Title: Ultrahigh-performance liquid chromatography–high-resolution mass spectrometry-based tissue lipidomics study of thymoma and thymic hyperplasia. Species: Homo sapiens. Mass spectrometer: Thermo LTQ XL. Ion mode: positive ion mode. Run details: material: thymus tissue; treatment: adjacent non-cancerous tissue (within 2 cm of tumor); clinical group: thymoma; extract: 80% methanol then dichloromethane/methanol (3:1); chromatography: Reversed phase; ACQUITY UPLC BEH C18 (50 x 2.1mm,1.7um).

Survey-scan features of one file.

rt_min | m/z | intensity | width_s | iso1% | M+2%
0.68 | 492.269 | 1.9e4 | 6 | - | -
0.68 | 198.740 | 1.2e4 | 27 | - | -
0.68 | 397.198 | 7.3e3 | 7 | - | -
0.70 | 316.284 | 4.8e4 | 6 | - | -
0.70 | 658.464 | 3.1e4 | 4 | 23 | -
0.70 | 301.284 | 2.4e4 | 8 | - | -
0.70 | 474.283 | 1.6e4 | 10 | - | -
0.70 | 214.252 | 1.2e4 | 4 | - | -
0.70 | 483.245 | 1.1e4 | 5 | - | -
0.70 | 125.985 | 9.2e3 | 10 | - | -
0.70 | 302.268 | 7.3e3 | 5 | - | -
0.70 | 186.221 | 6.7e3 | 4 | - | -
0.71 | 278.247 | 4.9e4 | 5 | - | -
0.71 | 546.316 | 2.7e4 | 8 | - | -
0.71 | 516.268 | 1.9e4 | 8 | - | -
0.71 | 496.300 | 1.6e4 | 5 | - | -
0.71 | 343.294 | 1.6e4 | 5 | - | -
0.71 | 268.227 | 1.3e4 | 9 | - | -
0.71 | 708.283 | 9.7e3 | 4 | - | -
0.71 | 478.234 | 5.5e3 | 4 | - | -
0.73 | 294.206 | 3.6e4 | 5 | - | -
0.73 | 280.248 | 2.5e4 | 5 | - | -
0.73 | 117.138 | 1.9e4 | 10 | - | -
0.73 | 288.274 | 1.1e4 | 6 | - | -
0.73 | 312.253 | 9.0e3 | 4 | - | -
0.73 | 105.042 | 8.3e3 | 4 | - | -
0.73 | 450.202 | 6.8e3 | 4 | - | -
0.73 | 101.078 | 5.5e3 | 10 | - | -
0.74 | 676.231 | 6.2e4 | 6 | 35 | -
0.74 | 684.161 | 5.1e4 | 6 | 32 | -
0.74 | 294.242 | 4.6e4 | 6 | - | -
0.74 | 339.300 | 2.3e4 | 5 | - | -
0.74 | 707.237 | 2.2e4 | 6 | 44 | -
0.74 | 322.237 | 2.0e4 | 4 | - | -
0.74 | 619.160 | 1.9e4 | 8 | - | -
0.74 | 700.135 | 1.6e4 | 5 | 51 | -
0.74 | 332.119 | 1.5e4 | 5 | - | -
0.74 | 238.180 | 1.4e4 | 5 | - | -
0.74 | 716.505 | 1.2e4 | 3 | - | -
0.74 | 402.205 | 1.2e4 | 4 | - | -
0.74 | 330.299 | 9.9e3 | 7 | - | -
0.74 | 256.300 | 8.9e3 | 11 | - | -
0.74 | 678.175 | 5.3e3 | 5 | - | -
0.74 | 100.111 | 5.2e3 | 9 | - | -
0.74 | 150.112 | 5.2e3 | 7 | - | -
0.76 | 112.086 | 3.7e4 | 8 | - | -
0.76 | 115.122 | 3.2e4 | 8 | - | -
0.76 | 632.169 | 3.1e4 | 6 | - | -
0.76 | 631.161 | 3.0e4 | 6 | - | -
0.76 | 366.299 | 1.3e4 | 6 | - | -
0.76 | 314.268 | 1.2e4 | 13 | - | -
0.77 | 276.215 | 6.0e4 | 7 | - | -
0.77 | 361.341 | 3.2e4 | 5 | - | -
0.77 | 518.321 | 3.0e4 | 6 | - | -
0.77 | 320.255 | 2.9e4 | 6 | - | -
0.77 | 286.274 | 2.8e4 | 5 | - | -
0.77 | 616.201 | 1.8e4 | 4 | - | -
0.77 | 638.327 | 1.8e4 | 6 | - | -
0.77 | 369.346 | 1.5e4 | 12 | - | -
0.77 | 376.320 | 1.3e4 | 4 | - | -
0.77 | 328.356 | 1.2e4 | 4 | - | -
0.77 | 314.341 | 1.2e4 | 5 | - | -
0.77 | 730.522 | 9.4e3 | 4 | - | -
0.77 | 184.180 | 9.2e3 | 7 | - | -
0.77 | 315.300 | 8.9e3 | 6 | - | -
0.77 | 286.237 | 8.6e3 | 5 | - | -
0.77 | 119.089 | 6.9e3 | 7 | - | -
0.77 | 665.162 | 6.5e3 | 4 | - | -
0.79 | 318.240 | 5.8e4 | 6 | - | -
0.79 | 301.141 | 2.7e4 | 4 | - | -
0.79 | 334.213 | 2.6e4 | 6 | - | -
0.79 | 324.216 | 2.4e4 | 4 | - | -
0.79 | 522.280 | 1.3e4 | 5 | - | -
0.79 | 329.315 | 1.2e4 | 4 | - | -
0.79 | 336.229 | 1.2e4 | 6 | - | -
0.79 | 312.289 | 9.9e3 | 6 | - | -
0.79 | 546.280 | 9.1e3 | 7 | - | -
0.79 | 137.071 | 8.8e3 | 11 | - | -
0.79 | 298.180 | 8.5e3 | 4 | - | -
0.79 | 360.346 | 7.5e3 | 4 | - | -
0.79 | 295.227 | 7.5e3 | 6 | - | -
0.79 | 646.147 | 6.6e3 | 5 | - | -
0.80 | 568.337 | 5.9e4 | 6 | 26 | -
0.80 | 427.066 | 4.4e4 | 5 | - | -
0.80 | 468.307 | 4.0e4 | 6 | 19 | -
0.80 | 548.272 | 3.8e4 | 4 | 28 | -
0.80 | 411.092 | 2.0e4 | 5 | - | -
0.80 | 434.167 | 2.0e4 | 5 | - | -
0.80 | 370.330 | 1.7e4 | 8 | - | -
0.80 | 444.331 | 1.6e4 | 6 | - | -
0.80 | 322.273 | 1.3e4 | 6 | - | -
0.80 | 488.356 | 1.3e4 | 6 | - | -
0.80 | 710.191 | 1.2e4 | 10 | - | -
0.80 | 484.383 | 1.1e4 | 5 | - | -
0.80 | 416.266 | 1.0e4 | 5 | - | -
0.80 | 325.320 | 8.7e3 | 5 | - | -
0.80 | 532.382 | 8.6e3 | 5 | - | -
0.80 | 528.409 | 8.1e3 | 5 | - | -
0.82 | 566.319 | 3.2e4 | 5 | 26 | -
0.82 | 424.340 | 2.2e4 | 5 | - | -
0.82 | 1159.506 | 1.8e4 | 5 | - | -
0.82 | 284.294 | 1.5e4 | 7 | - | -
0.82 | 440.356 | 1.4e4 | 4 | - | -
0.82 | 372.346 | 1.4e4 | 6 | - | -
0.82 | 799.325 | 1.3e4 | 5 | - | -
0.82 | 354.335 | 1.2e4 | 8 | - | -
0.82 | 546.254 | 1.2e4 | 5 | - | -
0.82 | 297.082 | 1.1e4 | 6 | - | -
0.82 | 415.388 | 8.0e3 | 4 | - | -
0.84 | 1045.622 | 6.2e4 | 5 | 75 | -
0.84 | 540.246 | 3.7e4 | 5 | 21 | -
0.84 | 1117.457 | 3.0e4 | 5 | 70 | -
0.84 | 634.450 | 2.2e4 | 5 | - | -
0.84 | 572.254 | 2.2e4 | 7 | - | -
0.84 | 400.304 | 2.1e4 | 4 | - | -
0.84 | 356.279 | 1.7e4 | 7 | - | -
0.84 | 678.475 | 1.5e4 | 5 | - | -
0.84 | 503.327 | 1.4e4 | 6 | - | -
0.84 | 582.293 | 1.1e4 | 5 | - | -
0.84 | 722.501 | 9.2e3 | 4 | - | -
0.84 | 1051.572 | 8.3e3 | 5 | - | -
0.84 | 396.330 | 8.2e3 | 6 | - | -
0.84 | 384.310 | 5.6e3 | 4 | - | -
0.85 | 452.275 | 5.4e4 | 5 | 20 | -
0.85 | 542.319 | 5.0e4 | 5 | 25 | -
0.85 | 111.510 | 4.5e4 | 4 | - | -
0.85 | 196.853 | 4.0e4 | 18 | - | -
0.85 | 1025.557 | 2.8e4 | 4 | 70 | -
0.85 | 125.574 | 2.6e4 | 6 | - | -
0.85 | 558.292 | 2.0e4 | 6 | - | -
0.85 | 1151.421 | 1.9e4 | 5 | 65 | -
0.85 | 479.307 | 1.6e4 | 7 | - | -
0.85 | 1001.556 | 1.5e4 | 6 | 53 | -
0.85 | 308.294 | 1.4e4 | 8 | - | -
0.85 | 1071.639 | 1.3e4 | 5 | - | -
0.85 | 1169.468 | 1.3e4 | 4 | - | -
0.85 | 390.320 | 1.2e4 | 6 | - | -
0.85 | 352.305 | 1.1e4 | 11 | - | -
0.85 | 368.315 | 8.9e3 | 8 | - | -
0.85 | 125.825 | 7.4e3 | 5 | - | -
0.87 | 546.397 | 3.2e4 | 5 | 31 | -
0.87 | 590.424 | 2.6e4 | 6 | - | -
0.87 | 550.289 | 2.3e4 | 7 | - | -
0.87 | 287.221 | 2.0e4 | 5 | - | -
0.87 | 308.279 | 2.0e4 | 5 | - | -
0.87 | 418.387 | 1.9e4 | 5 | - | -
0.87 | 664.158 | 1.6e4 | 19 | - | -
0.87 | 361.272 | 1.4e4 | 5 | - | -
0.87 | 444.403 | 1.1e4 | 5 | - | -
0.87 | 794.920 | 1.1e4 | 16 | - | -
0.87 | 304.247 | 9.5e3 | 5 | - | -
0.88 | 997.621 | 5.6e4 | 6 | 43 | -
0.88 | 502.325 | 4.8e4 | 7 | - | -
0.88 | 458.347 | 3.1e4 | 5 | - | -
0.88 | 502.368 | 2.7e4 | 6 | 32 | -
0.88 | 482.322 | 2.3e4 | 5 | - | -
0.88 | 732.543 | 2.3e4 | 5 | 37 | -
0.88 | 342.372 | 1.7e4 | 5 | - | -
0.88 | 503.320 | 1.5e4 | 5 | - | -
0.88 | 520.310 | 1.3e4 | 5 | - | -
0.88 | 776.570 | 1.3e4 | 5 | - | -
0.88 | 119.574 | 1.2e4 | 5 | - | -
0.88 | 548.254 | 1.2e4 | 6 | - | -
0.88 | 820.594 | 1.1e4 | 4 | - | -
0.88 | 1039.670 | 8.0e3 | 5 | - | -
0.88 | 620.164 | 7.5e3 | 9 | - | -
0.88 | 463.301 | 6.6e3 | 4 | - | -
0.90 | 414.320 | 4.3e4 | 5 | - | -
0.90 | 196.855 | 3.0e4 | 9 | - | -
0.90 | 688.517 | 2.9e4 | 5 | - | -
0.90 | 550.444 | 1.9e4 | 5 | - | -
0.90 | 442.351 | 1.1e4 | 5 | - | -
0.90 | 548.297 | 1.0e4 | 7 | - | -
0.90 | 665.421 | 9.0e3 | 8 | - | -
0.90 | 1055.606 | 8.2e3 | 5 | - | -
0.91 | 524.296 | 5.7e4 | 5 | 30 | -
0.91 | 644.491 | 2.9e4 | 5 | 48 | -
0.91 | 384.394 | 2.2e4 | 5 | 30 | -
0.91 | 678.210 | 2.2e4 | 15 | 48 | -
0.91 | 341.352 | 2.0e4 | 5 | - | -
0.91 | 794.937 | 1.3e4 | 23 | - | -
0.91 | 314.305 | 1.2e4 | 6 | - | -
0.91 | 666.394 | 9.6e3 | 7 | - | -
0.91 | 654.331 | 6.9e3 | 4 | - | -
0.91 | 513.461 | 5.7e3 | 4 | - | -
0.93 | 556.439 | 6.0e4 | 5 | 23 | -
0.93 | 1007.606 | 5.2e4 | 5 | 58 | -
0.93 | 1031.607 | 5.1e4 | 5 | 53 | -
0.93 | 600.465 | 4.0e4 | 5 | 38 | -
0.93 | 610.369 | 3.4e4 | 5 | 27 | -
0.93 | 242.284 | 2.8e4 | 4 | - | -
0.93 | 398.325 | 2.4e4 | 5 | - | -
0.93 | 973.620 | 2.0e4 | 6 | - | -
0.93 | 648.384 | 1.6e4 | 7 | 37 | -
0.93 | 658.507 | 1.0e4 | 6 | - | -
0.93 | 256.227 | 8.5e3 | 4 | - | -
0.93 | 624.384 | 8.3e3 | 9 | - | -
0.93 | 444.297 | 6.3e3 | 4 | - | -
0.93 | 577.369 | 6.3e3 | 5 | - | -
0.93 | 720.442 | 6.1e3 | 18 | - | -
0.93 | 488.324 | 5.3e3 | 4 | - | -
0.94 | 706.463 | 2.7e4 | 6 | 47 | -
0.94 | 650.400 | 1.9e4 | 10 | - | -
0.94 | 530.280 | 1.8e4 | 6 | - | -
0.94 | 609.386 | 1.7e4 | 5 | - | -
0.94 | 1057.624 | 1.6e4 | 5 | - | -
0.94 | 353.351 | 1.5e4 | 6 | - | -
0.94 | 371.362 | 1.5e4 | 14 | - | -
0.94 | 999.640 | 1.4e4 | 8 | 50 | -
0.94 | 312.326 | 1.2e4 | 8 | - | -
0.94 | 676.414 | 1.0e4 | 6 | - | -
0.94 | 344.351 | 9.4e3 | 5 | - | -
0.94 | 638.400 | 8.0e3 | 5 | - | -
0.94 | 344.315 | 7.7e3 | 18 | - | -
0.96 | 1025.654 | 5.2e4 | 5 | 52 | 20
0.96 | 552.304 | 5.0e4 | 5 | 21 | -
0.96 | 518.320 | 3.4e4 | 6 | 18 | -
0.96 | 399.357 | 2.4e4 | 5 | - | -
0.96 | 652.416 | 2.0e4 | 6 | - | -
0.96 | 991.669 | 1.4e4 | 4 | - | -
0.96 | 999.634 | 1.3e4 | 5 | 54 | -
0.96 | 390.276 | 1.1e4 | 6 | - | -
0.96 | 534.293 | 1.0e4 | 4 | - | -
0.96 | 124.086 | 9.5e3 | 5 | - | -
0.96 | 504.338 | 8.9e3 | 6 | - | -
0.96 | 568.279 | 7.4e3 | 6 | - | -
0.97 | 468.389 | 5.8e4 | 6 | 26 | -
0.97 | 636.385 | 3.0e4 | 6 | 29 | -
0.97 | 1051.669 | 2.9e4 | 5 | 40 | -
0.97 | 983.607 | 2.7e4 | 6 | 38 | -
0.97 | 278.248 | 2.3e4 | 7 | - | -
0.97 | 580.359 | 1.7e4 | 8 | 32 | -
0.97 | 311.305 | 1.5e4 | 6 | - | -
0.97 | 957.591 | 1.5e4 | 7 | 51 | -
0.97 | 570.455 | 1.4e4 | 8 | - | -
0.97 | 600.285 | 1.3e4 | 6 | - | -
0.97 | 614.482 | 1.3e4 | 6 | - | -
0.97 | 675.224 | 1.1e4 | 8 | 122 | -
0.97 | 132.582 | 1.1e4 | 6 | - | -
0.97 | 722.456 | 8.8e3 | 7 | - | -
0.97 | 651.431 | 8.6e3 | 4 | - | -
0.97 | 680.447 | 8.4e3 | 11 | - | -
0.97 | 473.343 | 8.2e3 | 4 | - | -
0.97 | 146.165 | 8.2e3 | 27 | - | -
0.97 | 732.479 | 6.1e3 | 6 | - | -
0.97 | 452.394 | 5.9e3 | 6 | - | -
0.99 | 666.432 | 5.5e4 | 6 | 43 | -
0.99 | 424.362 | 5.5e4 | 6 | 21 | -
0.99 | 622.405 | 4.0e4 | 6 | - | -
0.99 | 620.390 | 3.5e4 | 6 | 43 | -
0.99 | 975.637 | 3.4e4 | 6 | 55 | -
0.99 | 665.447 | 3.0e4 | 5 | - | -
0.99 | 196.857 | 2.0e4 | 7 | - | -
0.99 | 1001.653 | 1.8e4 | 5 | 78 | -
0.99 | 646.405 | 1.5e4 | 5 | 45 | -
0.99 | 198.738 | 8.8e3 | 8 | - | -
0.99 | 622.368 | 8.2e3 | 8 | - | -
0.99 | 339.336 | 6.9e3 | 5 | - | -
0.99 | 367.367 | 6.8e3 | 5 | - | -
0.99 | 638.437 | 5.8e3 | 4 | - | -
0.99 | 488.392 | 5.7e3 | 42 | - | -
0.99 | 427.319 | 5.4e3 | 5 | - | -
1.00 | 548.369 | 6.0e4 | 6 | 22 | -
1.00 | 380.336 | 4.8e4 | 6 | - | -
1.00 | 704.446 | 3.5e4 | 7 | 40 | -
1.00 | 933.593 | 1.7e4 | 6 | 49 | -
1.00 | 526.429 | 1.7e4 | 6 | - | -
1.00 | 660.420 | 1.5e4 | 6 | - | -
1.00 | 374.302 | 1.4e4 | 8 | - | -
1.00 | 446.420 | 1.3e4 | 5 | - | -
1.00 | 692.447 | 1.3e4 | 17 | 41 | -
1.00 | 429.317 | 1.0e4 | 6 | - | -
1.00 | 530.364 | 9.1e3 | 5 | - | -
1.00 | 120.078 | 9.0e3 | 6 | - | -
1.00 | 860.526 | 8.0e3 | 15 | - | -
1.00 | 878.533 | 7.6e3 | 7 | - | -
1.00 | 662.399 | 7.2e3 | 11 | - | -
1.00 | 606.373 | 7.0e3 | 8 | - | -
1.00 | 297.082 | 6.6e3 | 6 | - | -
1.00 | 128.070 | 6.2e3 | 8 | - | -
1.00 | 692.411 | 6.2e3 | 18 | - | -
1.00 | 502.311 | 5.3e3 | 10 | - | -
1.00 | 198.724 | 5.1e3 | 13 | - | -
1.02 | 636.421 | 4.9e4 | 7 | 32 | -
1.02 | 427.355 | 4.7e4 | 5 | 22 | -
1.02 | 445.366 | 3.8e4 | 5 | 25 | -
1.02 | 485.359 | 2.7e4 | 5 | - | -
1.02 | 322.274 | 2.3e4 | 4 | - | -
1.02 | 254.248 | 1.9e4 | 6 | - | -
1.02 | 550.269 | 1.6e4 | 6 | - | -
1.02 | 482.403 | 1.6e4 | 6 | 39 | -
1.02 | 328.320 | 1.3e4 | 6 | - | -
1.02 | 350.305 | 9.2e3 | 7 | - | -
1.02 | 409.340 | 9.2e3 | 5 | - | -
1.02 | 369.310 | 9.0e3 | 5 | - | -
1.02 | 408.367 | 8.4e3 | 6 | - | -
1.02 | 244.190 | 8.3e3 | 8 | - | -
1.02 | 364.341 | 8.3e3 | 8 | - | -
1.02 | 862.542 | 7.9e3 | 12 | - | -
1.02 | 483.314 | 7.9e3 | 6 | - | -
1.02 | 429.214 | 7.5e3 | 10 | - | -
1.02 | 501.332 | 7.4e3 | 5 | - | -
1.02 | 732.389 | 7.1e3 | 6 | - | -
1.02 | 533.503 | 6.8e3 | 4 | - | -
1.02 | 462.294 | 5.9e3 | 7 | - | -
1.02 | 730.464 | 5.6e3 | 11 | - | -
1.02 | 672.422 | 5.4e3 | 7 | - | -
1.02 | 714.379 | 5.0e3 | 5 | - | -
1.03 | 312.362 | 5.6e4 | 5 | 14 | -
1.03 | 336.310 | 5.6e4 | 5 | 15 | -
1.03 | 556.337 | 3.4e4 | 7 | 30 | -
1.03 | 384.346 | 2.3e4 | 16 | - | -
1.03 | 662.436 | 2.0e4 | 6 | - | -
1.03 | 438.377 | 1.9e4 | 6 | - | -
1.03 | 403.351 | 1.3e4 | 9 | - | -
1.03 | 305.247 | 1.0e4 | 5 | - | -
1.03 | 920.482 | 9.3e3 | 6 | - | -
1.03 | 284.294 | 8.0e3 | 7 | - | -
1.03 | 275.258 | 7.6e3 | 4 | - | -
1.03 | 965.729 | 6.8e3 | 5 | - | -
1.03 | 238.094 | 6.1e3 | 13 | - | -
1.03 | 985.623 | 6.0e3 | 6 | - | -
1.03 | 578.342 | 5.7e3 | 6 | - | -
1.05 | 430.273 | 6.2e4 | 5 | 20 | -
1.05 | 292.284 | 3.0e4 | 4 | - | -
1.05 | 716.395 | 1.6e4 | 7 | 26 | -
1.05 | 804.599 | 7.5e3 | 7 | - | -
1.05 | 750.453 | 7.5e3 | 7 | - | -
1.05 | 790.484 | 7.1e3 | 9 | - | -
1.05 | 580.395 | 5.8e3 | 8 | - | -
1.06 | 302.245 | 2.3e4 | 5 | - | -
1.06 | 364.214 | 9.4e3 | 7 | - | -
1.06 | 200.164 | 8.6e3 | 7 | - | -
1.06 | 760.575 | 8.4e3 | 5 | 48 | -
1.06 | 263.237 | 7.2e3 | 5 | - | -
1.06 | 437.192 | 5.6e3 | 9 | - | -
1.08 | 325.321 | 3.9e4 | 7 | 17 | -
1.08 | 510.353 | 2.1e4 | 8 | 22 | -
1.08 | 429.368 | 2.0e4 | 7 | - | -
1.08 | 394.351 | 1.7e4 | 7 | - | -
1.08 | 601.332 | 1.4e4 | 6 | - | -
1.08 | 196.851 | 1.4e4 | 4 | - | -
1.08 | 694.427 | 1.4e4 | 8 | - | -
1.08 | 618.359 | 1.1e4 | 5 | - | -
1.08 | 716.549 | 1.1e4 | 5 | 38 | -
1.08 | 307.226 | 9.1e3 | 5 | - | -
1.08 | 216.159 | 8.9e3 | 4 | - | -
1.08 | 734.459 | 8.2e3 | 9 | 49 | -
1.08 | 624.348 | 6.9e3 | 7 | - | -
1.08 | 708.406 | 6.8e3 | 8 | - | -
1.08 | 748.438 | 6.6e3 | 12 | - | -
1.08 | 284.221 | 6.0e3 | 4 | - | -
1.08 | 518.366 | 5.7e3 | 4 | - | -
1.08 | 546.398 | 5.5e3 | 5 | - | -
1.10 | 314.341 | 6.4e4 | 5 | 12 | -
1.10 | 482.359 | 4.8e4 | 6 | - | -
1.10 | 678.432 | 2.8e4 | 8 | 34 | -
1.10 | 582.205 | 2.5e4 | 6 | 47 | 23
1.10 | 369.383 | 2.2e4 | 5 | - | -
1.10 | 350.326 | 1.9e4 | 6 | - | -
1.10 | 672.524 | 1.6e4 | 5 | - | -
1.10 | 376.317 | 1.3e4 | 8 | - | -
1.10 | 382.439 | 1.2e4 | 5 | - | -
1.10 | 408.292 | 7.1e3 | 4 | - | -
1.10 | 292.263 | 6.6e3 | 7 | - | -
1.10 | 606.410 | 6.2e3 | 7 | - | -
1.10 | 495.414 | 6.2e3 | 7 | - | -
1.10 | 746.456 | 5.6e3 | 11 | - | -
1.10 | 733.513 | 5.6e3 | 6 | - | -
1.11 | 676.453 | 2.9e4 | 8 | 38 | -
1.11 | 508.374 | 2.4e4 | 6 | 33 | -
1.11 | 438.296 | 2.2e4 | 6 | - | -
1.11 | 116.143 | 1.9e4 | 10 | - | -
1.11 | 689.488 | 9.7e3 | 6 | 77 | -
1.11 | 748.474 | 6.5e3 | 10 | - | -
1.11 | 711.501 | 6.4e3 | 5 | - | -
1.11 | 458.325 | 5.4e3 | 4 | - | -
1.11 | 223.148 | 5.3e3 | 16 | - | -
1.13 | 428.372 | 3.9e4 | 5 | - | -
1.13 | 806.551 | 3.2e4 | 7 | 42 | -
1.13 | 130.158 | 2.1e4 | 11 | - | -
1.13 | 652.379 | 1.9e4 | 6 | 27 | -
1.13 | 504.366 | 1.8e4 | 6 | 33 | -
1.13 | 628.497 | 1.8e4 | 6 | 35 | -
1.13 | 429.404 | 1.2e4 | 22 | - | -
1.13 | 846.545 | 1.1e4 | 9 | 41 | -
1.13 | 469.329 | 7.2e3 | 6 | - | -
1.13 | 848.563 | 7.2e3 | 13 | 67 | -
1.13 | 831.554 | 6.9e3 | 18 | - | -
1.13 | 371.362 | 5.9e3 | 7 | - | -
1.13 | 464.312 | 5.0e3 | 6 | - | -
1.15 | 270.315 | 6.8e4 | 6 | 8 | -
1.15 | 461.271 | 6.0e4 | 6 | 11 | -
1.15 | 186.043 | 4.9e4 | 14 | - | -
1.15 | 532.397 | 3.0e4 | 5 | 40 | -
1.15 | 436.341 | 2.8e4 | 9 | 22 | -
1.15 | 637.416 | 2.7e4 | 5 | 36 | -
1.15 | 584.471 | 1.9e4 | 6 | - | -
1.15 | 676.416 | 1.5e4 | 7 | 43 | -
1.15 | 184.180 | 1.4e4 | 14 | - | -
